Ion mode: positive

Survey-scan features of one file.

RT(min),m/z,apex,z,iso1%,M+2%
10.42,774.5478,3.8e4,1,52,-
10.42,726.5924,3.5e4,-,-,-
10.42,574.5583,3.5e4,-,-,-
10.42,612.5738,3.0e4,-,-,-
10.42,622.6157,2.7e4,-,-,-
10.42,1111.8065,2.5e4,1,73,-
10.42,776.6215,2.4e4,-,-,-
10.44,744.5938,8.3e4,1,51,31
10.44,727.5716,6.9e4,1,48,23
10.44,437.3651,6.7e4,1,29,-
10.44,532.5118,6.5e4,1,45,-
10.44,614.5751,4.9e4,1,51,-
10.44,890.8930,3.4e4,2,116,-
10.44,549.5379,3.3e4,-,-,-
10.44,882.3805,2.5e4,2,115,-
10.47,600.5595,1.5e5,1,44,17
10.47,941.6226,1.2e5,1,54,21
10.47,595.5317,1.2e5,1,46,14
10.47,724.5317,6.8e4,1,47,-
10.47,936.6676,6.6e4,1,55,25
10.47,794.6086,6.4e4,1,50,30
10.47,588.5368,5.4e4,-,-,-
10.47,706.5809,3.6e4,1,62,-
10.47,1147.8768,3.5e4,1,73,31
10.47,626.5792,2.8e4,1,45,-
10.50,628.5912,1.0e5,1,48,-
10.50,453.4329,6.4e4,1,34,-
10.50,559.5233,2.9e4,-,-,-
10.53,760.6653,1.7e5,1,31,12
10.53,760.7631,1.6e5,-,-,-
10.53,667.6016,1.6e5,1,49,18
10.53,760.7027,8.6e4,1,51,-
10.53,782.5725,4.5e4,1,51,-
10.53,730.5788,3.6e4,-,-,-
10.53,694.6737,3.0e4,1,51,-
10.53,700.5324,2.4e4,-,-,-
10.53,849.6379,2.4e4,1,78,-
10.55,1247.8611,1.4e5,1,82,39
10.55,692.5270,1.2e5,1,49,16
10.55,679.5522,6.7e4,1,45,21
10.55,1115.4802,4.2e4,2,147,-
10.55,715.6238,3.0e4,1,59,35
10.55,923.7960,2.4e4,1,61,-
10.58,341.3067,7.3e4,1,24,-
10.58,750.5480,6.8e4,-,-,-
10.58,1179.8459,6.3e4,1,78,34
10.58,650.6476,4.2e4,1,44,-
10.58,203.1804,3.7e4,-,-,-
10.58,245.2276,3.3e4,-,-,-
10.58,1143.7749,3.2e4,1,72,39
10.58,597.4919,2.9e4,1,50,-
10.58,533.3271,2.5e4,-,-,-
10.58,205.1960,2.3e4,-,-,-
10.58,716.5278,2.3e4,-,-,-
10.61,604.5354,1.2e5,-,-,-
10.61,383.3695,1.2e5,1,33,-
10.61,293.2491,5.7e4,1,25,-
10.61,501.4698,3.4e4,-,-,-
10.61,967.6391,3.3e4,1,61,-
10.61,586.5258,3.2e4,-,-,-
10.61,621.5505,3.2e4,1,58,-
10.61,875.6539,2.7e4,1,77,-
10.64,587.5079,9.9e4,-,-,-
10.64,588.5140,6.2e4,-,-,-
10.64,781.6273,3.6e4,-,-,-
10.64,782.6315,3.5e4,-,-,-
10.64,626.4605,2.5e4,1,48,-
10.66,834.6057,1.3e5,1,56,-
10.66,783.6420,5.4e4,1,68,-
10.66,709.5266,3.0e4,1,48,-
10.66,1173.7904,2.9e4,1,80,46
10.66,765.4619,2.8e4,1,53,-
10.66,710.5976,2.6e4,-,-,-
10.66,798.6069,2.5e4,-,-,-
10.66,819.6237,2.5e4,-,-,-
10.66,616.5699,2.4e4,-,-,-
10.69,955.7646,3.6e4,1,71,29
10.69,670.6373,3.5e4,1,51,28
10.69,644.5746,3.3e4,-,-,-
10.69,622.5929,2.9e4,1,55,-
10.69,799.6213,2.9e4,1,67,-
10.69,717.5687,2.8e4,-,-,-
10.69,612.5889,2.7e4,-,-,-
10.72,862.6365,5.3e4,1,58,28
10.72,604.6060,4.7e4,1,59,-
10.72,766.6597,4.3e4,1,57,31
10.72,528.5170,3.4e4,-,-,-
10.72,905.6642,2.6e4,1,66,-
10.72,860.6218,2.5e4,-,-,-
10.75,522.5274,1.6e5,1,39,12
10.75,551.3317,1.5e5,1,35,-
10.75,733.6257,9.9e4,1,49,18
10.75,495.2687,8.6e4,1,34,-
10.75,663.5290,4.9e4,-,-,-
10.75,678.5474,3.9e4,-,-,-
10.75,663.5623,3.6e4,-,-,-
10.75,369.3425,3.3e4,-,-,-
10.75,439.2059,2.8e4,-,-,-
10.75,327.0800,2.7e4,-,-,-
10.78,838.5855,1.1e5,1,52,18
10.78,820.5750,5.9e4,1,53,-
10.80,776.6208,1.8e5,1,75,20
10.80,516.5170,1.6e5,1,40,-
10.80,693.6185,8.4e4,1,51,-
10.80,1131.8118,5.8e4,1,77,33
10.80,771.6146,3.1e4,-,-,-
10.80,509.5317,3.0e4,-,-,-
10.80,723.6276,2.5e4,1,57,-
10.83,695.6042,3.3e4,-,-,-
10.86,792.5584,4.6e4,1,49,-
10.86,746.5827,3.7e4,1,66,-
10.86,600.5419,3.6e4,-,-,-
10.86,625.5364,3.0e4,-,-,-
10.86,744.5599,3.0e4,-,-,-
10.86,651.5394,2.3e4,1,59,-
10.88,752.6082,1.3e5,1,58,-
10.88,285.2440,1.3e5,1,19,-
10.88,777.6478,1.2e5,1,45,20
10.88,591.5603,4.9e4,-,-,-
10.88,751.5431,4.4e4,-,-,-
10.88,726.5486,3.6e4,1,57,-
10.88,491.4955,2.7e4,1,43,-
10.88,635.5789,2.6e4,-,-,-
10.88,520.5429,2.3e4,-,-,-
10.88,684.2067,2.3e4,-,-,-
10.91,864.6013,1.7e5,1,50,17
10.91,397.3851,1.2e5,1,32,-
10.91,792.6752,9.8e4,1,57,22
10.91,748.5905,8.2e4,1,49,25
10.91,846.5906,8.2e4,1,51,20
10.91,556.5332,7.5e4,1,52,-
10.91,590.5534,6.7e4,-,-,-
10.91,925.6282,6.2e4,1,59,-
10.91,745.6245,5.4e4,-,-,-
10.91,771.6391,4.4e4,-,-,-
10.91,607.5656,4.3e4,1,56,49
10.91,507.5173,4.2e4,1,44,-
10.91,519.5363,3.6e4,-,-,-
10.91,706.5476,3.6e4,1,54,-
10.91,601.5413,3.1e4,-,-,-
10.91,618.5519,2.8e4,-,-,-
10.91,327.2914,2.8e4,-,-,-
10.94,534.5277,1.5e5,1,44,21
10.94,518.5022,1.3e5,1,40,-
10.94,558.5271,9.1e4,-,-,-
10.94,802.6370,7.6e4,1,78,28
10.94,667.5545,6.9e4,1,53,21
10.94,572.5433,6.3e4,1,52,-
10.94,559.5303,5.5e4,-,-,-
10.94,631.6217,3.7e4,-,-,-
10.94,1025.8069,3.4e4,1,71,31
10.94,836.6212,3.1e4,1,66,-
10.94,723.5819,2.9e4,-,-,-
10.94,873.5578,2.6e4,1,64,-
10.94,769.6148,2.6e4,-,-,-
10.97,723.5425,6.2e4,1,68,-
10.97,703.6218,3.8e4,1,50,-
10.97,495.5193,2.4e4,1,39,-
10.99,610.5807,1.7e5,1,43,25
10.99,564.5384,1.1e5,1,54,-
10.99,561.5620,7.7e4,1,43,-
10.99,790.6437,7.3e4,1,56,-
10.99,768.5592,6.5e4,1,52,17
10.99,597.5057,5.8e4,1,49,-
10.99,634.6534,5.3e4,1,46,-
10.99,848.6982,4.5e4,1,57,-
10.99,560.5422,4.0e4,-,-,-
10.99,627.5405,3.6e4,1,54,-
10.99,623.5065,3.4e4,1,53,-
10.99,641.5309,2.9e4,1,56,-
10.99,634.5440,2.7e4,1,59,81
10.99,637.5372,2.4e4,-,-,-
10.99,674.2540,2.3e4,-,-,-
11.02,557.4968,1.5e5,1,44,12
11.02,720.5935,1.3e5,1,50,21
11.02,589.5242,7.3e4,1,39,-
11.02,617.5193,6.8e4,1,58,-
11.02,614.5756,4.9e4,-,-,-
11.02,579.5734,4.2e4,-,-,-
11.02,631.6026,4.0e4,-,-,-
11.02,620.5080,3.5e4,-,-,-
11.02,570.5364,3.1e4,-,-,-
11.02,543.5527,3.0e4,-,-,-
11.02,539.4875,3.0e4,-,-,-
11.02,596.5568,2.8e4,1,50,-
11.02,607.2589,2.8e4,-,-,-
11.02,602.5524,2.4e4,-,-,-
11.05,774.6072,9.0e4,1,71,-
11.05,569.2221,4.5e4,1,26,-
11.05,512.5218,4.4e4,1,47,-
11.05,626.5759,3.4e4,1,52,-
11.05,615.5733,3.4e4,-,-,-
11.05,411.4007,2.4e4,-,-,-
11.08,548.5429,5.7e4,-,-,-
11.08,575.5393,5.4e4,-,-,-
11.10,709.5426,5.4e4,1,53,28
11.10,677.5944,5.2e4,1,62,-
11.10,266.2857,4.9e4,1,20,-
11.10,523.5134,3.0e4,1,49,-
11.10,719.6331,2.9e4,-,-,-
